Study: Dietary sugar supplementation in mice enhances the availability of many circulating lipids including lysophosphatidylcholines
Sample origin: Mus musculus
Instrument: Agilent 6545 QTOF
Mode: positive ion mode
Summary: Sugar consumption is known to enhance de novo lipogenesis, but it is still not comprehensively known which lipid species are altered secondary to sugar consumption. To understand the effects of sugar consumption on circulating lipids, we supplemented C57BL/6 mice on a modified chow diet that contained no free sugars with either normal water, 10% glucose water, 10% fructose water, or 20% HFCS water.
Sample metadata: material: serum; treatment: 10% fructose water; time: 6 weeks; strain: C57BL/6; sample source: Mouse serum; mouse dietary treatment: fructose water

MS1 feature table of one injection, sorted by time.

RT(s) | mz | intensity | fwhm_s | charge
1149 | 852.6 | 4.0e2 | 4 | -
1150 | 848.5 | 8.6e2 | 5 | 1
1150 | 640.6 | 4.3e2 | 4 | -
1150 | 573.4 | 1.5e3 | 6 | 1
1150 | 652.6 | 1.5e3 | 6 | 1
1150 | 601.5 | 3.9e2 | 5 | -
1151 | 183.1 | 5.3e2 | 2 | -
1151 | 568.5 | 3.7e2 | 4 | -
1151 | 369.4 | 1.5e3 | 9 | -
1152 | 639.6 | 1.4e3 | 6 | -
1153 | 788.6 | 8.6e2 | 10 | -
1153 | 799.7 | 3.9e2 | 7 | -
1156 | 793.8 | 7.0e2 | 4 | -
1156 | 832.6 | 4.3e2 | 6 | -
1157 | 782.6 | 5.5e2 | 6 | -
1157 | 796.7 | 4.2e2 | 6 | -
1157 | 779.8 | 1.9e3 | 6 | -
1157 | 674.6 | 1.9e3 | 5 | 1
1157 | 807.6 | 1.3e3 | 7 | -
1157 | 828.7 | 4.2e2 | 6 | -
1158 | 564.4 | 7.9e2 | 6 | 1
1158 | 819.7 | 7.2e2 | 7 | -
1158 | 794.8 | 6.5e2 | 4 | -
1159 | 828.6 | 1.3e3 | 7 | 1
1159 | 850.7 | 8.1e2 | 6 | 1
1160 | 818.7 | 1.4e3 | 6 | -
1160 | 792.6 | 1.1e3 | 4 | -
1160 | 850.6 | 6.9e2 | 8 | 1
1160 | 808.6 | 5.2e2 | 7 | -
1160 | 741.5 | 1.0e3 | 8 | 1
1160 | 851.6 | 4.4e2 | 7 | -
1161 | 766.6 | 4.3e2 | 20 | -
1161 | 770.7 | 3.9e2 | 6 | -
1162 | 824.6 | 5.0e2 | 14 | 1
1163 | 388.4 | 4.6e2 | 7 | -
1165 | 780.8 | 4.3e2 | 6 | -
1165 | 744.5 | 3.9e2 | 7 | -
1166 | 780.6 | 1.8e3 | 6 | 1
1166 | 675.7 | 3.8e2 | 3 | -
1167 | 920.6 | 5.5e2 | 7 | 1
1167 | 840.7 | 3.9e2 | 5 | -
1167 | 892.5 | 3.5e2 | 27 | -
1167 | 971.6 | 3.4e2 | 6 | -
1167 | 903.7 | 9.1e2 | 8 | 1
1167 | 893.6 | 5.2e2 | 7 | -
1168 | 802.6 | 7.5e2 | 7 | 1
1169 | 787.7 | 1.2e3 | 4 | -
1169 | 744.6 | 7.2e2 | 4 | -
1169 | 848.7 | 6.5e2 | 7 | 1
1170 | 587.5 | 2.5e3 | 7 | 1
1170 | 809.7 | 7.0e2 | 8 | -
1171 | 787.7 | 1.3e3 | 4 | 1
1171 | 548.5 | 6.2e2 | 6 | -
1171 | 609.6 | 4.5e2 | 5 | -
1171 | 743.6 | 1.7e3 | 16 | -
1171 | 822.6 | 7.9e2 | 6 | 1
1171 | 818.7 | 6.3e2 | 10 | 1
1171 | 790.6 | 5.5e2 | 10 | -
1172 | 732.6 | 6.6e2 | 7 | 1
1172 | 810.7 | 4.2e2 | 6 | -
1173 | 549.4 | 5.0e2 | 9 | -
1174 | 430.4 | 4.5e2 | 6 | -
1174 | 854.7 | 3.5e2 | 4 | -
1175 | 429.4 | 7.3e2 | 7 | -
1175 | 808.7 | 3.4e2 | 6 | -
1175 | 445.4 | 1.8e3 | 6 | 1
1176 | 816.7 | 4.8e2 | 20 | -
1176 | 756.6 | 4.2e2 | 5 | -
1177 | 804.6 | 1.6e3 | 6 | 1
1177 | 826.6 | 9.1e2 | 7 | 1
1178 | 370.4 | 4.4e2 | 7 | -
1178 | 577.4 | 5.6e2 | 6 | -
1179 | 242.9 | 4.1e2 | 13 | -
1179 | 642.5 | 4.1e2 | 3 | -
1180 | 704.5 | 3.9e2 | 24 | -
1181 | 759.6 | 4.7e2 | 22 | -
1182 | 470.4 | 3.5e2 | 7 | -
1183 | 664.6 | 4.7e2 | 3 | -
1184 | 793.7 | 9.0e2 | 5 | 1
1184 | 849.6 | 7.7e2 | 6 | 1
1184 | 648.6 | 4.5e2 | 6 | -
1185 | 591.5 | 1.1e3 | 6 | -
1185 | 744.6 | 6.0e2 | 7 | -
1185 | 897.8 | 1.0e3 | 6 | 1
1185 | 900.7 | 8.1e2 | 5 | 1
1185 | 769.6 | 4.0e2 | 6 | -
1186 | 792.7 | 1.7e3 | 5 | -
1186 | 848.6 | 1.4e3 | 6 | -
1186 | 780.6 | 5.2e2 | 5 | -
1186 | 911.8 | 5.1e2 | 6 | 1
1186 | 766.6 | 8.6e2 | 4 | -
1186 | 890.6 | 6.1e2 | 5 | -
1186 | 917.6 | 5.0e2 | 6 | 1
1186 | 630.6 | 5.0e2 | 5 | -
1186 | 766.6 | 3.6e2 | 15 | -
1186 | 815.7 | 3.6e2 | 4 | -
1187 | 758.6 | 8.7e2 | 6 | 1
1187 | 822.6 | 6.4e2 | 6 | 1
1187 | 871.8 | 6.2e2 | 5 | 1
1187 | 874.6 | 5.4e2 | 5 | -
1188 | 430.4 | 4.7e2 | 5 | -
1188 | 891.6 | 3.8e2 | 7 | -
1189 | 816.7 | 5.2e2 | 7 | -
1189 | 767.7 | 4.5e2 | 4 | -
1189 | 445.4 | 1.5e3 | 6 | 1
1190 | 313.3 | 3.6e2 | 3 | -
1190 | 612.6 | 2.0e3 | 6 | 1
1190 | 744.6 | 6.5e2 | 4 | -
1190 | 429.4 | 6.4e2 | 6 | -
1190 | 667.5 | 6.3e2 | 5 | -
1190 | 577.5 | 4.4e2 | 5 | -
1191 | 633.5 | 7.1e2 | 6 | -
1191 | 283.3 | 6.3e2 | 7 | -
1191 | 616.5 | 6.2e2 | 136 | -
1191 | 736.6 | 4.4e2 | 6 | -
1191 | 529.5 | 4.9e2 | 6 | -
1192 | 596.5 | 3.5e2 | 4 | -
1193 | 703.6 | 3.9e2 | 11 | -
1193 | 684.2 | 1.2e3 | 4 | 1
1193 | 744.6 | 7.9e2 | 5 | 1
1193 | 767.6 | 3.9e2 | 15 | -
1194 | 220.9 | 5.9e2 | 15 | -
1194 | 686.2 | 5.5e2 | 4 | -
1194 | 661.5 | 5.2e2 | 5 | -
1194 | 634.5 | 4.1e2 | 8 | -
1194 | 659.5 | 1.4e3 | 4 | 1
1194 | 620.6 | 7.9e2 | 6 | -
1194 | 621.6 | 5.1e2 | 4 | -
1194 | 484.4 | 3.7e2 | 13 | -
1195 | 339.3 | 1.4e3 | 6 | -
1195 | 810.7 | 4.2e2 | 4 | -
1196 | 603.5 | 7.6e2 | 5 | 1
1196 | 678.5 | 4.2e2 | 4 | -
1197 | 760.6 | 4.3e2 | 39 | -
1197 | 820.7 | 3.6e2 | 6 | -
1198 | 741.5 | 2.1e3 | 6 | 1
1198 | 616.6 | 4.6e2 | 6 | -
1198 | 664.6 | 1.1e3 | 6 | 1
1198 | 801.7 | 1.1e3 | 8 | -
1198 | 594.6 | 4.9e2 | 3 | -
1198 | 620.6 | 4.1e2 | 4 | -
1199 | 599.4 | 2.1e3 | 5 | 1
1199 | 577.5 | 5.0e2 | 6 | -
1199 | 719.6 | 4.8e2 | 6 | -
1199 | 570.5 | 4.0e2 | 4 | -
1199 | 736.6 | 3.5e2 | 6 | -
1199 | 369.4 | 2.5e3 | 14 | 1
1199 | 167.1 | 2.1e3 | 6 | -
1199 | 205.1 | 2.0e3 | 6 | -
1199 | 748.5 | 3.6e2 | 17 | -
1199 | 738.6 | 3.6e2 | 12 | -
1200 | 618.6 | 9.9e2 | 6 | -
1200 | 150.1 | 9.8e2 | 6 | -
1200 | 802.7 | 5.7e2 | 7 | -
1200 | 590.5 | 4.6e2 | 2 | -
1200 | 632.6 | 4.4e2 | 4 | -
1200 | 823.7 | 4.1e2 | 7 | -
1200 | 664.5 | 3.5e2 | 12 | -
1200 | 604.6 | 6.8e2 | 4 | -
1201 | 575.5 | 1.5e3 | 6 | 1
1201 | 736.6 | 7.0e2 | 6 | 1
1201 | 619.6 | 4.9e2 | 6 | -
1201 | 858.6 | 3.5e2 | 3 | -
1202 | 892.5 | 4.0e2 | 31 | -
1202 | 589.5 | 3.9e2 | 6 | -
1203 | 529.5 | 4.3e2 | 4 | -
1203 | 559.5 | 3.6e2 | 5 | -
1204 | 834.7 | 3.9e2 | 6 | -
1205 | 558.5 | 7.9e2 | 8 | -
1205 | 564.4 | 7.0e2 | 8 | -
1205 | 628.6 | 6.5e2 | 7 | 1
1206 | 692.6 | 9.8e2 | 5 | 1
1206 | 579.4 | 4.2e2 | 5 | -
1207 | 678.6 | 2.1e3 | 5 | 1
1207 | 563.4 | 1.6e3 | 8 | -
1207 | 668.6 | 1.6e3 | 5 | 1
1207 | 808.7 | 4.4e2 | 9 | -
1207 | 642.6 | 4.1e2 | 16 | -
1207 | 613.5 | 1.5e3 | 5 | 1
1207 | 283.3 | 6.7e2 | 14 | -
1207 | 646.6 | 6.6e2 | 6 | 1
1207 | 742.5 | 6.2e2 | 6 | -
1208 | 807.7 | 3.6e2 | 5 | -
1210 | 688.5 | 3.6e2 | 6 | -
1210 | 288.9 | 3.5e2 | 8 | -
1211 | 687.5 | 8.5e2 | 7 | -
1213 | 220.9 | 3.6e2 | 3 | -
1214 | 780.7 | 5.0e2 | 6 | -
1215 | 852.7 | 5.3e2 | 4 | -
1215 | 836.6 | 5.4e2 | 4 | -
1217 | 484.4 | 3.8e2 | 7 | -
1217 | 790.7 | 3.6e2 | 6 | -
1218 | 288.9 | 4.5e2 | 12 | -
1218 | 742.5 | 4.9e2 | 9 | -
1219 | 765.6 | 7.1e2 | 31 | -
1219 | 807.7 | 4.4e2 | 3 | -
1220 | 725.5 | 6.7e2 | 8 | 1
1220 | 626.5 | 3.5e2 | 5 | -
1220 | 220.9 | 4.0e2 | 9 | -
1221 | 716.4 | 4.4e2 | 7 | -
